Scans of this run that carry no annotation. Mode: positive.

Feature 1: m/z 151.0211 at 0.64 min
68.9816   1.000 / 110.0085   0.410 / 86.9926   0.237 / 66.0190   0.225 / 128.0200   0.210 / 82.0127   0.150 / 96.9889   0.148 / 111.0126   0.111 / 69.9824   0.099 / 70.9783   0.066
112.0046   0.048 / 83.0164   0.046 / 67.0221   0.044

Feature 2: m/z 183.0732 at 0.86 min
91.0540   1.000 / 69.0324   0.795 / 136.0739   0.568 / 95.0486   0.285 / 123.0444   0.282 / 83.0481   0.274 / 85.0281   0.258 / 119.0490   0.197 / 99.0409   0.181 / 111.0453   0.111
120.0505   0.100 / 108.0841   0.090 / 103.0376   0.078 / 92.0770   0.067

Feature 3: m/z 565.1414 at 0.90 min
427.1035   1.000 / 511.1218   0.965 / 529.1339   0.881 / 409.0917   0.809 / 547.1421   0.738 / 469.1037   0.545 / 457.1093   0.503 / 445.1129   0.492 / 499.1237   0.431 / 481.1138   0.373
493.1136   0.337 / 397.0913   0.329 / 379.0807   0.327 / 410.0871   0.323

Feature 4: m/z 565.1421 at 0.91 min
427.1021   1.000 / 529.1350   0.962 / 511.1234   0.793 / 409.0928   0.738 / 547.1393   0.671 / 445.1097   0.582 / 481.1139   0.554 / 457.1119   0.455 / 469.1121   0.442 / 499.1234   0.438
397.0889   0.403 / 493.1097   0.393 / 379.0822   0.385 / 428.1136   0.344

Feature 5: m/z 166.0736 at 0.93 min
120.0808   1.000 / 103.0536   0.401 / 93.0686   0.169 / 91.0545   0.098 / 79.0565   0.065 / 148.1178   0.062 / 121.0848   0.061 / 106.0687   0.050 / 107.0450   0.045 / 137.0829   0.045
110.0341   0.043 / 119.0718   0.041

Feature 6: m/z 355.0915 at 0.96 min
163.0402   1.000 / 139.0390   0.135 / 109.1008   0.125 / 107.0499   0.109 / 79.0540   0.108 / 135.0443   0.095 / 117.0335   0.060 / 164.0444   0.060 / 165.0969   0.053 / 181.0534   0.045
81.0727   0.042

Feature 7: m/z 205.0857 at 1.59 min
146.0595   1.000 / 118.0644   0.838 / 144.0794   0.336 / 115.0537   0.207 / 132.0802   0.171 / 143.0758   0.159 / 117.0650   0.148 / 142.0721   0.145 / 147.0620   0.144 / 188.0720   0.110
159.0917   0.110 / 91.0535   0.108 / 160.0361   0.103 / 170.0599   0.075

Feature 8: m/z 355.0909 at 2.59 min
163.0404   1.000 / 164.0437   0.147 / 111.0411   0.119 / 145.0300   0.100 / 107.0538   0.050 / 181.0888   0.050 / 147.0411   0.050 / 225.1116   0.049 / 139.0359   0.047 / 245.1185   0.042
135.0413   0.041

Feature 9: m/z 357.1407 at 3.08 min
139.0372   1.000 / 109.1004   0.377 / 107.0507   0.313 / 79.0528   0.294 / 165.0911   0.288 / 111.0468   0.173 / 75.0424   0.146 / 163.0462   0.124 / 140.0418   0.109 / 157.0530   0.107
137.0976   0.102 / 83.0497   0.092 / 95.0479   0.091 / 91.0528   0.083

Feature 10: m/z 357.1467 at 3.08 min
139.0381   1.000 / 107.0497   0.481 / 109.1023   0.477 / 79.0532   0.430 / 165.0945   0.315 / 111.0430   0.261 / 83.0498   0.210 / 81.0737   0.196 / 95.0482   0.189 / 147.0436   0.154
140.0432   0.118 / 93.0695   0.117 / 121.0294   0.101 / 67.0539   0.094

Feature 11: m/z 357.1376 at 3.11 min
139.0382   1.000 / 107.0498   0.521 / 79.0540   0.424 / 109.1015   0.409 / 165.0928   0.394 / 111.0448   0.389 / 83.0486   0.123 / 95.0480   0.122 / 157.0500   0.121 / 75.0434   0.106
81.0692   0.099 / 147.0473   0.082 / 67.0545   0.081 / 166.0993   0.079

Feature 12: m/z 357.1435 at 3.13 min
139.0390   1.000 / 109.1009   0.752 / 107.0511   0.389 / 79.0531   0.343 / 111.0404   0.324 / 95.0515   0.211 / 165.0926   0.188 / 83.0481   0.169 / 140.0423   0.162 / 59.0485   0.159
81.0682   0.150 / 137.0947   0.141 / 67.0543   0.135 / 121.0282   0.126

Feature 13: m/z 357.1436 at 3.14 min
139.0386   1.000 / 107.0496   0.539 / 109.1009   0.518 / 165.0903   0.357 / 79.0548   0.308 / 111.0467   0.198 / 67.0572   0.172 / 75.0452   0.169 / 140.0391   0.135 / 95.0506   0.125
157.0486   0.125 / 163.0365   0.106 / 121.0273   0.096 / 165.0539   0.084

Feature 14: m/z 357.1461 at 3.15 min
139.0395   1.000 / 107.0498   0.694 / 109.1022   0.668 / 79.0544   0.388 / 111.0428   0.238 / 165.0909   0.223 / 91.0549   0.105 / 83.0480   0.104 / 81.0692   0.092 / 137.0994   0.087
95.0443   0.080 / 59.0523   0.075 / 93.0316   0.068 / 121.0318   0.068

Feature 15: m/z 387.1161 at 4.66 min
207.0659   1.000 / 175.0393   0.267 / 208.0686   0.127 / 147.0382   0.048

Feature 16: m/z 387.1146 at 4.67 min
207.0657   1.000 / 175.0407   0.323 / 208.0682   0.144 / 119.0537   0.093 / 147.0435   0.077 / 81.0351   0.051

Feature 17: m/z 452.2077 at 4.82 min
149.0959   1.000 / 241.1441   0.479 / 150.0990   0.140 / 167.1095   0.116 / 325.1328   0.069 / 141.0216   0.068 / 121.1003   0.059 / 159.0271   0.058 / 165.0806   0.049 / 73.0377   0.044
139.1228   0.044 / 223.1433   0.044 / 242.1414   0.043 / 207.1026   0.042

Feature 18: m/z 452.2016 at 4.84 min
149.0970   1.000 / 241.1426   0.468 / 167.1068   0.200 / 141.0147   0.132 / 242.1403   0.127 / 150.1023   0.073 / 223.1285   0.068 / 159.0277   0.062 / 224.1437   0.059 / 259.1474   0.050
399.2180   0.044

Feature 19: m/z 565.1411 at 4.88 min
427.0999   1.000 / 409.0903   0.824 / 511.1270   0.635 / 547.1380   0.583 / 427.1485   0.479 / 529.1357   0.462 / 445.1139   0.425 / 499.1345   0.425 / 481.1134   0.422 / 457.1176   0.319
379.0803   0.315 / 397.0862   0.300 / 475.1062   0.273 / 469.1078   0.247

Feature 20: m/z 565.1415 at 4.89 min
427.1027   1.000 / 409.0906   0.892 / 511.1200   0.761 / 547.1462   0.531 / 379.0813   0.468 / 529.1368   0.468 / 445.1150   0.434 / 499.1320   0.370 / 457.1066   0.353 / 428.1070   0.344
469.1294   0.313 / 530.1573   0.296 / 548.1435   0.264 / 481.1169   0.242

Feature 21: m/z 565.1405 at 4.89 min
427.1031   1.000 / 409.0914   0.919 / 511.1271   0.676 / 529.1340   0.653 / 379.0854   0.463 / 547.1556   0.438 / 445.1060   0.426 / 469.1149   0.369 / 457.1088   0.323 / 397.0920   0.321
499.1206   0.285 / 481.1145   0.278 / 428.1030   0.270 / 410.0859   0.234

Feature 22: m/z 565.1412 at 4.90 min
427.1038   1.000 / 409.0944   0.769 / 529.1374   0.685 / 511.1203   0.618 / 457.1118   0.584 / 547.1452   0.534 / 499.1265   0.455 / 379.0768   0.443 / 397.0900   0.424 / 445.1119   0.409
469.1126   0.384 / 481.1148   0.366 / 530.1476   0.296 / 439.1039   0.275

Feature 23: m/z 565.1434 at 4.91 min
427.1055   1.000 / 409.0903   0.668 / 511.1241   0.665 / 529.1346   0.578 / 469.1081   0.325 / 547.1542   0.315 / 499.1243   0.311 / 379.0782   0.300 / 397.0972   0.277 / 445.1135   0.268
481.1167   0.260 / 457.1060   0.251 / 428.1008   0.226 / 493.1138   0.222

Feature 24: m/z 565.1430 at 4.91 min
427.1048   1.000 / 409.0938   0.808 / 529.1317   0.742 / 511.1241   0.676 / 547.1422   0.622 / 499.1216   0.453 / 379.0801   0.381 / 445.1093   0.374 / 469.1135   0.356 / 428.1063   0.322
481.1116   0.296 / 457.1133   0.291 / 397.0943   0.247 / 512.1348   0.240

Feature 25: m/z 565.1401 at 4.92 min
427.1023   1.000 / 409.0938   0.875 / 511.1290   0.777 / 529.1440   0.615 / 547.1449   0.604 / 445.1166   0.521 / 469.1120   0.449 / 457.1088   0.422 / 499.1247   0.407 / 493.1118   0.399
481.1053   0.377 / 397.0943   0.350 / 379.0827   0.336 / 439.0932   0.244

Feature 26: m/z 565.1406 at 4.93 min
409.0932   1.000 / 427.0983   0.812 / 529.1362   0.765 / 511.1217   0.751 / 547.1413   0.576 / 469.1167   0.490 / 445.1136   0.454 / 379.0838   0.451 / 512.1307   0.393 / 499.1245   0.363
457.1119   0.336 / 481.1184   0.301 / 397.0966   0.260 / 493.1033   0.253

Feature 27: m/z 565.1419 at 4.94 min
529.1288   1.000 / 427.0997   0.983 / 511.1236   0.768 / 547.1499   0.696 / 409.0943   0.689 / 499.1265   0.592 / 379.0831   0.535 / 445.1118   0.499 / 428.1034   0.489 / 481.1099   0.391
469.1045   0.387 / 512.1257   0.329 / 457.1161   0.280 / 548.1516   0.278

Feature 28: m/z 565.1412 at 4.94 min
427.1023   1.000 / 529.1341   0.797 / 409.0929   0.760 / 547.1428   0.498 / 511.1232   0.480 / 445.1157   0.458 / 379.0794   0.352 / 469.1087   0.349 / 481.1060   0.348 / 457.1143   0.336
397.0872   0.280 / 499.1232   0.251 / 410.0962   0.236 / 475.1138   0.223

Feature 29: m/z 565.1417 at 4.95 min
529.1333   1.000 / 427.1041   0.999 / 511.1233   0.836 / 409.0927   0.778 / 457.1098   0.625 / 499.1315   0.621 / 547.1464   0.602 / 379.0798   0.532 / 469.1148   0.522 / 397.0923   0.515
445.1121   0.515 / 481.1131   0.469 / 493.1126   0.447 / 512.1381   0.386

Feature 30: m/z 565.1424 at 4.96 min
427.1030   1.000 / 529.1343   0.852 / 409.0901   0.850 / 511.1239   0.696 / 547.1426   0.600 / 469.1162   0.596 / 457.1153   0.583 / 379.0868   0.507 / 397.0932   0.463 / 445.1126   0.460
499.1234   0.391 / 481.1165   0.362 / 493.1063   0.352 / 530.1400   0.318

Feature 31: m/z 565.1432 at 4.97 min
529.1356   1.000 / 427.1052   0.833 / 511.1230   0.806 / 409.0893   0.676 / 445.1130   0.593 / 547.1455   0.516 / 457.1155   0.480 / 499.1253   0.457 / 481.1125   0.443 / 469.1128   0.400
379.0829   0.359 / 397.0942   0.308 / 530.1395   0.298 / 493.1125   0.262

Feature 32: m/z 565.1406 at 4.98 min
409.0929   1.000 / 511.1271   0.962 / 427.1033   0.946 / 529.1343   0.942 / 547.1480   0.787 / 469.1126   0.630 / 397.0893   0.627 / 457.1149   0.570 / 445.1103   0.564 / 499.1223   0.550
481.1129   0.460 / 493.1134   0.395 / 379.0807   0.388 / 530.1378   0.365

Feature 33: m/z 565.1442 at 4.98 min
427.1020   1.000 / 529.1331   0.939 / 409.0934   0.825 / 511.1285   0.791 / 547.1461   0.722 / 445.1126   0.711 / 499.1188   0.634 / 469.1156   0.596 / 481.1136   0.475 / 379.0826   0.471
457.1133   0.458 / 397.0966   0.454 / 493.1110   0.412 / 530.1419   0.330

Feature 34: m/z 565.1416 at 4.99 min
409.0923   1.000 / 529.1390   0.971 / 427.1051   0.919 / 511.1234   0.893 / 547.1404   0.789 / 445.1109   0.642 / 457.1112   0.614 / 469.1125   0.510 / 499.1201   0.484 / 379.0848   0.458
481.1143   0.412 / 397.0921   0.410 / 512.1250   0.301 / 428.1073   0.283

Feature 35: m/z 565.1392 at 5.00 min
427.1040   1.000 / 409.0917   0.854 / 529.1353   0.801 / 511.1233   0.779 / 547.1416   0.655 / 445.1140   0.552 / 469.1125   0.511 / 379.0837   0.469 / 457.1083   0.457 / 499.1269   0.403
397.0919   0.369 / 481.1165   0.351 / 451.1022   0.293 / 512.1254   0.270

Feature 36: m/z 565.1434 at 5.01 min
427.1044   1.000 / 409.0918   0.896 / 529.1344   0.821 / 511.1229   0.780 / 547.1445   0.679 / 445.1148   0.545 / 499.1236   0.542 / 457.1157   0.531 / 469.1126   0.452 / 379.0814   0.417
481.1101   0.411 / 397.0910   0.323 / 428.1074   0.315 / 493.1109   0.308

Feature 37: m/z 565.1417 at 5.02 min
427.1029   1.000 / 529.1315   0.710 / 409.0929   0.674 / 511.1244   0.597 / 547.1436   0.470 / 457.1133   0.348 / 499.1240   0.344 / 469.1128   0.337 / 379.0861   0.332 / 445.1104   0.328
481.1107   0.312 / 493.1091   0.264 / 512.1280   0.234 / 397.0930   0.229

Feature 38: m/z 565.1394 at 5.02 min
427.1032   1.000 / 511.1202   0.770 / 409.0899   0.673 / 529.1320   0.655 / 547.1456   0.468 / 379.0830   0.443 / 499.1258   0.376 / 481.1081   0.349 / 445.1184   0.339 / 469.1165   0.334
457.1143   0.325 / 397.0921   0.302 / 512.1286   0.288 / 428.1049   0.241

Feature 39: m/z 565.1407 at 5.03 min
427.1005   1.000 / 529.1316   0.824 / 409.0901   0.805 / 511.1208   0.721 / 547.1416   0.558 / 499.1205   0.415 / 379.0836   0.389 / 445.1093   0.377 / 481.1114   0.338 / 457.1114   0.298
428.1061   0.294 / 469.1119   0.289 / 493.1099   0.262 / 530.1343   0.216

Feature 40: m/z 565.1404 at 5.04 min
427.1037   1.000 / 511.1220   0.835 / 409.0925   0.792 / 529.1324   0.719 / 547.1463   0.414 / 481.1121   0.379 / 445.1112   0.378 / 499.1217   0.345 / 379.0816   0.343 / 457.1120   0.328
469.1136   0.324 / 428.1038   0.272 / 493.1111   0.201 / 391.0832   0.199

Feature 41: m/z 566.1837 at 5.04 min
427.1010   1.000 / 409.0967   0.944 / 511.1238   0.831 / 529.1343   0.676 / 547.1405   0.612 / 445.1096   0.510 / 499.1234   0.406 / 481.1089   0.365 / 457.1126   0.352 / 379.0876   0.336
469.1133   0.315 / 530.1343   0.297 / 428.1065   0.266 / 410.0988   0.251

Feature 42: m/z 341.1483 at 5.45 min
139.0390   1.000 / 111.0440   0.789 / 167.1072   0.631 / 121.1029   0.583 / 149.0978   0.554 / 67.0531   0.338 / 95.0875   0.228 / 81.0692   0.201 / 93.0708   0.169 / 83.0478   0.166
125.0580   0.146 / 140.0460   0.123 / 93.0330   0.122 / 79.0516   0.119

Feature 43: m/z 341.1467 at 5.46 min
111.0456   1.000 / 139.0386   0.855 / 167.1069   0.562 / 149.0947   0.402 / 121.1021   0.348 / 95.0864   0.208 / 125.0575   0.183 / 81.0693   0.177 / 83.0484   0.172 / 95.0490   0.145
93.0345   0.125 / 79.0523   0.102 / 67.0558   0.095 / 93.0703   0.085

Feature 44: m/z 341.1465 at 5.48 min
111.0438   1.000 / 139.0392   0.983 / 167.1073   0.554 / 121.1019   0.385 / 149.0957   0.377 / 83.0487   0.207 / 67.0548   0.194 / 81.0693   0.183 / 125.0613   0.159 / 95.0853   0.134
140.0438   0.105 / 157.0525   0.104 / 93.0344   0.100 / 121.0267   0.089

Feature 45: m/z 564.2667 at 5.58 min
70.0651   1.000 / 207.0661   0.494 / 369.1285   0.110 / 209.0745   0.059 / 345.2237   0.056 / 547.2444   0.049 / 379.0822   0.048 / 149.0913   0.047 / 178.1029   0.044 / 147.0269   0.042
221.0725   0.042

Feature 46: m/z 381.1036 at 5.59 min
207.0638   1.000 / 175.0361   0.202 / 139.0369   0.190 / 147.0484   0.116 / 111.0444   0.108 / 225.0736   0.103 / 175.0722   0.093 / 208.0678   0.081 / 185.0821   0.056 / 147.0749   0.051
157.0463   0.047 / 192.0850   0.044

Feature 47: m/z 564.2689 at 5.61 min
70.0648   1.000 / 207.0676   0.171 / 564.2751   0.115 / 236.1209   0.043 / 71.0655   0.041

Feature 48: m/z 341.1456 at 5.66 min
111.0442   1.000 / 139.0389   0.937 / 167.1067   0.468 / 121.1018   0.436 / 149.0971   0.280 / 125.0600   0.162 / 67.0541   0.156 / 83.0497   0.149 / 81.0703   0.136 / 95.0866   0.120
93.0698   0.119 / 95.0489   0.091 / 139.1117   0.087 / 157.0498   0.080

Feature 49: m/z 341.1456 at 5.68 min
111.0443   1.000 / 139.0402   0.813 / 121.1013   0.417 / 167.1070   0.407 / 149.0961   0.291 / 83.0496   0.161 / 67.0544   0.144 / 81.0694   0.135 / 125.0608   0.128 / 93.0714   0.106
95.0490   0.102 / 93.0335   0.101 / 95.0861   0.078 / 121.0299   0.075

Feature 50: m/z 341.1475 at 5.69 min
111.0444   1.000 / 139.0393   0.960 / 167.1075   0.409 / 121.1017   0.364 / 149.0972   0.313 / 83.0482   0.212 / 125.0605   0.182 / 67.0541   0.168 / 95.0865   0.167 / 81.0695   0.150
140.0412   0.125 / 93.0701   0.121 / 95.0486   0.093 / 157.0484   0.092

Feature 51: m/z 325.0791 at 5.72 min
163.0403   1.000 / 149.0956   0.123 / 139.0376   0.112 / 111.0528   0.101 / 177.0553   0.101 / 164.0451   0.089 / 83.0489   0.085 / 121.1040   0.074 / 97.0377   0.070 / 125.0603   0.070
145.0396   0.064 / 157.0453   0.061 / 93.0686   0.059 / 81.0699   0.056

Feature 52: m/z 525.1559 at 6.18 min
207.0641   1.000 / 157.0502   0.118 / 208.0709   0.112 / 175.0323   0.112 / 369.1239   0.080 / 178.0777   0.066 / 177.0503   0.064 / 139.0422   0.057 / 265.1230   0.050 / 311.1396   0.049
167.1198   0.048

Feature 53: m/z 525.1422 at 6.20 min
207.0643   1.000 / 157.0508   0.187 / 208.0716   0.143 / 175.0384   0.141 / 369.1919   0.055 / 191.0599   0.043 / 209.0734   0.043

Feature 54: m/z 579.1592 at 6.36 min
207.0683   1.000 / 271.0623   0.442 / 433.1211   0.331 / 369.1127   0.157 / 434.1201   0.105 / 351.1160   0.104 / 208.0769   0.082 / 195.0659   0.078 / 272.0760   0.074 / 272.1582   0.063
355.0960   0.063 / 167.1252   0.055 / 512.6218   0.055 / 167.0653   0.054

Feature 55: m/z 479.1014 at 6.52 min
317.0647   1.000 / 318.0705   0.272 / 85.0295   0.103 / 127.0381   0.078 / 145.0513   0.062 / 149.0936   0.051 / 144.0641   0.041

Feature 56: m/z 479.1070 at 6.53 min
317.0658   1.000 / 318.0686   0.205 / 85.0261   0.153 / 317.1622   0.057 / 319.0677   0.052

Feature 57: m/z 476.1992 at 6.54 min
317.0658   1.000 / 85.0298   0.150 / 145.0459   0.105 / 115.0376   0.093 / 127.0420   0.092 / 165.0917   0.082 / 133.0530   0.073 / 73.0262   0.069 / 97.0295   0.051

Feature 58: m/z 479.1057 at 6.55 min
317.0684   1.000 / 318.0722   0.150 / 85.0278   0.122 / 127.0402   0.051

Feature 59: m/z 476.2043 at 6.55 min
317.0669   1.000 / 85.0268   0.151 / 73.0304   0.135 / 165.0915   0.108 / 127.0394   0.101 / 115.0390   0.094 / 97.0278   0.079 / 133.0507   0.075 / 145.0470   0.075

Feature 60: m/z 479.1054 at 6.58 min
317.0665   1.000 / 318.0659   0.171 / 85.0282   0.139

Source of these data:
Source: Eremophila margarethae
MS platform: micrOTOF-Q II
Preparation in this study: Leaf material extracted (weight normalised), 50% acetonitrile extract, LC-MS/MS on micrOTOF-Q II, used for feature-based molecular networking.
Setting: eremean
Material: leaf extract
Phylogenetic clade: h10
Dataset: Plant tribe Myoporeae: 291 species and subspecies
